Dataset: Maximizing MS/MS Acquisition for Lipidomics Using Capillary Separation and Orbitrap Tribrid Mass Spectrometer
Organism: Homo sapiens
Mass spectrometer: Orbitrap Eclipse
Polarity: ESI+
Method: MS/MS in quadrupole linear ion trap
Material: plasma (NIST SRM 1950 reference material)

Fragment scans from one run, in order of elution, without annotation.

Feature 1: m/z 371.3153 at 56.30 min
[[72.9280, 86]  [75.0200, 26]  [91.0810, 74]  [92.0170, 12]  [92.8930, 11]  [100.9641, 17]  [111.0630, 34]  [113.0581, 9]  [129.0290, 30]  [129.9440, 18]  [147.1610, 10]  [148.9591, 12]  [150.9530, 13]  [187.1481, 15]  [270.9350, 15]  [284.9870, 37]  [285.9760, 17]  [286.9791, 100]  [303.0260, 10]  [354.9760, 25]  [357.0131, 42]  [359.8401, 20]]

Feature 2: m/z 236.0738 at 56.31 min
[[44.9261, 5]  [55.9491, 7]  [57.0041, 41]  [57.9500, 10]  [58.9261, 5]  [76.9770, 10]  [95.0410, 33]  [102.0840, 9]  [104.1220, 8]  [105.1280, 4]  [107.1041, 4]  [113.0040, 3]  [120.1271, 3]  [124.0761, 3]  [133.0441, 5]  [135.0430, 4]  [140.9460, 50]  [179.0381, 12]  [180.0361, 45]  [190.1441, 4]  [194.1520, 5]  [219.0280, 100]]

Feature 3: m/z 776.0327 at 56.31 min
[[357.0480, 22]  [386.7470, 44]  [401.7071, 18]  [402.7020, 19]  [428.7841, 53]  [443.7341, 22]  [470.9270, 59]  [485.7770, 46]  [486.7560, 21]  [511.9360, 20]  [512.8561, 100]  [516.7330, 47]  [517.6141, 15]  [527.8691, 19]  [528.8931, 38]  [544.8850, 76]  [554.9570, 28]  [580.9471, 50]  [607.9561, 32]  [608.3370, 17]  [718.1680, 61]  [720.0560, 15]]

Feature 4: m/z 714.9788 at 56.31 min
[[355.6730, 43]  [356.2620, 17]  [383.7921, 99]  [397.8030, 35]  [398.8540, 25]  [399.7300, 20]  [425.7970, 100]  [439.7061, 15]  [440.7180, 29]  [441.1450, 18]  [467.9471, 61]  [483.0211, 42]  [508.9200, 17]  [509.8810, 91]  [510.6140, 26]  [513.6790, 28]  [520.9011, 17]  [541.9100, 26]  [563.8870, 25]  [577.9550, 96]  [590.8940, 30]  [604.9750, 50]]

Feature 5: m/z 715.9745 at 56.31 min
[[356.7791, 19]  [357.9580, 16]  [385.6620, 40]  [400.7591, 17]  [401.7231, 16]  [426.8151, 21]  [427.8951, 40]  [441.8730, 19]  [442.9720, 14]  [468.9840, 15]  [469.9970, 42]  [484.8430, 15]  [494.7770, 24]  [511.9370, 100]  [515.8040, 18]  [532.9320, 20]  [543.9150, 24]  [564.8311, 18]  [565.8121, 21]  [579.8030, 49]  [592.9620, 16]  [606.9600, 34]]

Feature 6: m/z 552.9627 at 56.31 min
[[238.9710, 3]  [240.0020, 5]  [356.9970, 15]  [383.7480, 4]  [384.8160, 100]  [399.0290, 3]  [425.7330, 3]  [426.7940, 66]  [468.8080, 37]  [510.9220, 21]]

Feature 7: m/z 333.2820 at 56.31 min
[[56.9460, 22]  [71.0190, 15]  [85.0240, 11]  [95.0601, 18]  [97.0040, 36]  [99.0470, 12]  [119.0890, 29]  [120.9641, 21]  [149.0261, 28]  [149.9620, 17]  [151.1190, 25]  [163.0271, 18]  [165.0610, 7]  [197.0030, 100]  [203.1981, 11]  [207.1021, 8]  [230.9331, 10]  [245.2710, 11]  [269.2841, 10]  [273.0131, 7]  [291.0430, 11]  [315.3000, 38]]

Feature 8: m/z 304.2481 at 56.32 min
[[54.9280, 4]  [56.9300, 4]  [68.9800, 41]  [81.0900, 5]  [98.9560, 13]  [105.1460, 4]  [111.0751, 100]  [113.0751, 22]  [142.8680, 3]  [199.1810, 7]  [215.1140, 3]  [285.9991, 3]]

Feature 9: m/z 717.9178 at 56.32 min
[[184.0430, 100]  [234.2520, 17]  [387.3540, 25]  [401.7400, 19]  [403.7420, 17]  [414.9501, 17]  [428.6520, 29]  [429.9640, 24]  [443.5061, 24]  [456.8010, 17]  [471.9980, 45]  [486.0150, 17]  [496.7231, 20]  [510.7120, 26]  [513.9730, 31]  [524.5610, 21]  [537.6010, 19]  [538.8160, 23]  [539.9720, 29]  [566.9111, 53]  [567.6561, 20]  [581.9950, 37]]

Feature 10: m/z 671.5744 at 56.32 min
[[212.8470, 22]  [303.2180, 61]  [304.1480, 66]  [305.1860, 100]  [353.6561, 37]  [368.8470, 27]  [381.9410, 45]  [382.8840, 32]  [410.9550, 24]  [423.8750, 54]  [452.5090, 24]  [465.8630, 66]  [480.5180, 28]  [494.7720, 23]  [496.8300, 25]  [507.9590, 70]  [522.8800, 23]  [536.9500, 50]  [544.4420, 23]  [549.6721, 37]  [550.0020, 60]  [618.8230, 23]]

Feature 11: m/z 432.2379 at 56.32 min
[[73.0100, 6]  [74.0460, 4]  [96.9720, 3]  [98.9830, 7]  [102.0871, 6]  [119.1320, 100]  [123.0651, 4]  [132.8950, 4]  [135.0871, 39]  [147.0781, 9]  [149.0231, 3]  [158.9430, 5]  [201.9521, 7]  [211.1940, 3]  [281.0321, 4]  [301.2601, 4]  [345.7711, 8]  [356.2450, 4]  [360.0150, 5]  [361.9230, 10]  [371.1941, 5]  [398.7660, 5]]

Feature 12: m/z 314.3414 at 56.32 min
[[54.9411, 55]  [57.0481, 9]  [80.9800, 26]  [91.0090, 100]  [92.0670, 56]  [99.0420, 8]  [149.0140, 43]  [149.9630, 39]  [153.0670, 3]  [225.1310, 65]  [225.9870, 8]]
